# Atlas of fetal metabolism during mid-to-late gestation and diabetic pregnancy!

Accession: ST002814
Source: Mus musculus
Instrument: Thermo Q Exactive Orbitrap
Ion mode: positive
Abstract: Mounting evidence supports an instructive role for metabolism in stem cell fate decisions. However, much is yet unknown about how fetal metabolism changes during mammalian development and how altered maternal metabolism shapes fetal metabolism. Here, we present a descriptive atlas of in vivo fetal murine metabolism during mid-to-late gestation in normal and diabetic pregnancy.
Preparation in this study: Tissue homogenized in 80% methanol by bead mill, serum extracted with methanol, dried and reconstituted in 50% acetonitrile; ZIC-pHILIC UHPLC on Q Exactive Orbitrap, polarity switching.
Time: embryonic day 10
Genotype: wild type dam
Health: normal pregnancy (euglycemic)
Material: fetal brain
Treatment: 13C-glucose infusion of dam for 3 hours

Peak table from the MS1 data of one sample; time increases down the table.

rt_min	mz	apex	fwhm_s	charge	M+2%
0.18	212.0107	4.8e4	31	-	-
0.18	171.0878	1.2e4	75	-	-
0.24	212.0614	6.4e4	78	-	-
0.24	212.1745	6.0e4	31	-	-
0.36	156.1381	4.8e3	62	-	-
0.52	212.1209	8.0e3	31	-	-
0.52	240.1353	4.0e3	17	-	-
0.58	153.0504	5.4e3	41	-	-
0.58	262.9428	4.1e3	34	-	-
0.64	157.1697	4.9e4	61	1	-
0.64	171.1201	6.8e3	31	-	-
0.64	163.0750	4.0e3	58	-	-
0.64	370.1850	3.9e3	24	-	-
0.69	171.0896	8.3e3	20	-	-
0.69	255.0688	4.8e3	27	-	-
0.75	171.1374	2.1e4	61	-	-
0.75	426.1630	4.3e3	37	-	-
0.81	167.1469	5.4e3	55	-	-
0.81	155.1176	5.2e3	51	-	-
0.81	234.1156	5.0e3	41	-	-
0.81	257.0618	4.8e3	58	-	-
0.81	207.1335	4.6e3	45	-	-
0.81	204.1593	4.0e3	31	-	-
0.87	335.1568	5.6e3	58	-	-
0.87	166.0496	5.5e3	24	-	-
0.87	164.1279	5.4e3	48	-	-
0.87	234.0381	5.2e3	27	-	-
0.87	215.1570	4.9e3	51	-	-
0.87	262.1234	4.8e3	38	-	-
0.87	244.2265	3.9e3	37	-	-
0.92	212.1306	5.8e4	14	1	-
0.92	212.0100	4.9e4	20	1	-
0.92	76.0399	6.3e3	51	-	-
0.92	410.1825	5.2e3	24	-	-
0.98	212.1238	1.5e4	34	-	-
0.98	135.0803	4.4e3	45	-	-
0.98	118.0907	4.2e3	51	-	-
0.98	299.2573	4.0e3	31	-	-
0.98	279.0926	3.9e3	24	-	-
1.04	212.1732	4.4e4	31	-	-
